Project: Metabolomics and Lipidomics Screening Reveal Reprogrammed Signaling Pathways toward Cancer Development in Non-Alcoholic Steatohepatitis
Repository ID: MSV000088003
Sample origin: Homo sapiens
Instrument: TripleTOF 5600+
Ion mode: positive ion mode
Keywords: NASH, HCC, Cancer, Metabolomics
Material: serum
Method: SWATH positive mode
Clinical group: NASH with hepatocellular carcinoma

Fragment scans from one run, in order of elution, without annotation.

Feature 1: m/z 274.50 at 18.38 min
m/z,интенсивность (%)
57.0689,5
67.0538,3
71.0844,3
81.0687,2
85.0976,2
89.0592,3
95.0833,3
105.0690,2
107.0745,4
121.0295,3
121.1009,2
133.0949,4
137.0597,3
149.0231,100
150.0267,11
151.1041,2
165.1272,10
179.1075,2
179.1436,3
186.2203,2
193.1228,15
194.1255,3
201.0466,3
205.0869,8
235.1331,3
239.1654,8
247.2256,6
251.2019,5
253.1821,4
256.2986,8
267.1547,3
269.2100,3
270.2853,3
270.3151,6

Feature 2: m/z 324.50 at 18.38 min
m/z,интенсивность (%)
71.0836,8
89.0581,20
91.0521,11
112.8950,11
119.0849,9
131.0838,8
133.0852,29
147.0783,45
149.0198,9
151.0963,38
163.0730,16
167.1033,7
212.2318,8
249.1835,13
259.2084,8
277.2135,9
279.2229,9
291.2520,100
292.2578,16
295.2254,9
299.2130,8
301.1343,18
303.2326,8
304.2965,58
305.2465,7
305.2986,13
307.2373,8
308.2856,8
309.1862,14
309.2408,12
313.2352,21
314.3352,9
317.1129,9
317.2028,20
319.2368,8
321.2438,19

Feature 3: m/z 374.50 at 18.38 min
m/z,интенсивность (%)
57.0685,8
71.0854,7
85.1002,7
89.0587,22
129.0552,8
133.0847,25
149.0220,27
151.0990,10
163.0736,37
177.1099,14
195.1220,23
199.0717,7
201.0451,9
221.1459,8
229.2135,7
239.1509,16
265.2491,7
301.2158,7
303.2339,10
333.2436,8
335.2767,100
336.2811,34
339.2465,7
340.2617,7
345.2574,11
351.2439,7
352.2916,11
353.1920,7
355.2276,12
356.3542,9
357.2551,16
363.2489,12
365.1410,10
365.2808,7
366.1449,7
368.2249,9

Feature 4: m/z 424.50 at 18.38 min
m/z,интенсивность (%)
89.0606,13
112.8960,12
133.0879,25
161.1320,16
177.1145,15
221.1529,34
261.1868,14
277.2164,14
279.2350,24
315.2418,11
355.2591,11
357.2783,20
375.2947,19
377.2803,11
390.2661,12
391.2883,19
393.3025,14
401.1945,14
401.2851,22
401.3314,16
403.1508,11
403.3218,14
405.2548,13
407.2826,26
407.3380,11
408.3018,20
409.2822,13
410.3008,21
411.3084,23
412.3238,15
415.3062,14
417.2607,100
418.2643,25
419.2515,20
419.3134,10
421.2427,17

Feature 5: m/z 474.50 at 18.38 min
m/z,интенсивность (%)
104.1081,11
133.0882,20
184.0745,28
291.2305,21
341.0173,24
403.3162,11
415.3184,12
417.3024,18
419.3221,11
429.0893,17
429.3377,18
431.3222,11
433.3350,13
441.3334,14
443.3136,16
445.1208,24
445.3348,22
446.1172,14
447.3433,22
449.3348,12
451.2962,18
451.3623,18
452.3595,15
457.3221,13
461.2917,100
462.2949,33
463.2891,17
463.3389,18
464.3009,26
465.2631,20
465.3597,83
466.3596,31
467.2852,13
467.3606,48
468.3743,32
469.3741,16

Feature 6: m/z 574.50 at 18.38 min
m/z,интенсивность (%)
133.0851,18
184.0724,14
227.1989,30
403.1454,10
489.3163,42
495.3869,39
496.3885,15
497.3936,10
501.2347,17
512.3052,13
512.4142,100
513.4197,38
533.3832,11
539.3924,24
540.3978,11
550.3519,12
551.3323,11
553.3035,14
554.3582,11
555.3593,24
556.3771,26
556.4344,43
557.4066,22
559.2941,16
560.3103,84
561.3231,41
562.3234,18
563.2007,28
563.3234,12
564.3244,13
564.4469,15
565.3516,11
567.1483,11
571.3383,56
572.3618,87

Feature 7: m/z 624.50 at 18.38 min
m/z,интенсивность (%)
227.2001,21
341.3028,14
355.0667,38
356.0682,14
512.2944,25
533.3456,52
534.3450,13
539.4128,23
556.4400,100
557.4404,33
583.4089,18
584.4118,10
600.4454,40
601.4506,26
603.4092,11
605.3674,22
605.4075,12
607.2234,41
607.3622,13
608.2331,10
609.2559,22
610.1831,69
610.3245,15
611.1784,46
611.3279,21
612.1792,33
613.1831,18
614.1651,12
616.1731,44
616.4516,10
617.1856,19
617.3323,25
619.3833,11
620.4340,13
621.3620,53
622.4176,45

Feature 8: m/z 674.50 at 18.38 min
m/z,интенсивность (%)
133.0863,6
184.0735,5
277.2202,5
341.0170,5
391.3369,8
392.3409,5
489.3064,9
577.3726,23
578.3824,6
585.3809,29
586.3923,7
600.4683,25
601.4680,10
616.1766,16
617.1810,6
621.3959,7
647.4310,17
648.4471,7
651.2624,25
652.2643,7
653.2662,6
655.3073,7
659.3758,9
660.4305,5
661.3928,7
662.4359,7
663.4233,10
664.4627,100
665.3855,10
665.4652,52
666.3947,10
666.4670,14
667.3923,5
667.4677,5
671.4423,8
672.4695,5

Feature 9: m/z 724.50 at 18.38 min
m/z,интенсивность (%)
133.0884,5
177.1144,4
184.0748,17
277.2185,4
391.3410,5
392.3409,3
490.3070,4
585.3745,6
586.3844,9
607.3683,5
621.3961,12
623.3361,11
624.3464,6
644.5031,9
645.4988,3
683.3375,5
684.3469,5
691.4647,10
692.4706,8
693.4691,3
701.3594,7
701.5550,3
703.5675,3
705.3357,4
708.4922,100
709.4986,61
710.4933,17
711.4601,5
712.4396,3
713.4393,8
714.4624,5
715.4210,4
716.4418,4
721.3000,4
722.3203,3
722.4197,3

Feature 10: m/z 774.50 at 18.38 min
m/z,интенсивность (%)
133.0813,4
184.0715,24
277.2165,4
688.5415,4
709.4414,3
735.4797,8
736.4869,6
750.4480,4
751.4057,5
752.5164,100
753.5145,55
754.4476,4
754.5178,15
755.3406,3
755.5020,4
756.5410,10
757.4800,8
757.5522,3
758.2198,6
758.4773,5
759.2316,5
760.2126,4
761.2617,5
761.4159,5
765.3820,3
766.4861,3
767.5220,4
768.4880,5
770.5078,5
771.3887,4

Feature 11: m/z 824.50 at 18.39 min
m/z,интенсивность (%)
184.0708,31
537.4996,6
549.4700,6
551.5011,8
564.5039,6
761.4539,10
786.3972,7
801.4908,7
802.2153,6
804.5469,14
805.5690,7
806.5623,89
807.5637,49
808.4924,8
808.5640,18
809.5903,12
810.3892,8
811.5032,29
812.5408,20
813.4868,10
813.5334,7
814.5172,9
816.5686,7
817.4600,100
818.4717,53
819.4718,23
820.5122,60
821.5161,18
822.5215,12
824.4996,9

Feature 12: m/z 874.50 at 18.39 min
m/z,интенсивность (%)
577.5092,13
579.5099,16
620.4447,15
627.5413,13
652.5172,13
673.4137,23
708.0998,13
853.4096,24
853.4875,21
854.3073,11
855.3644,13
855.5333,20
856.5553,14
857.3610,13
857.4464,15
858.6221,13
859.4914,14
860.3278,14
860.6026,11
861.4903,100
862.4979,39
862.6024,15
863.4235,16
863.5037,39
864.4205,11
864.5073,21
866.5369,21
867.3799,15
867.6627,15
868.5198,13
869.4648,17
870.5212,11
870.5804,27
871.4898,17
871.5732,12
872.5574,17
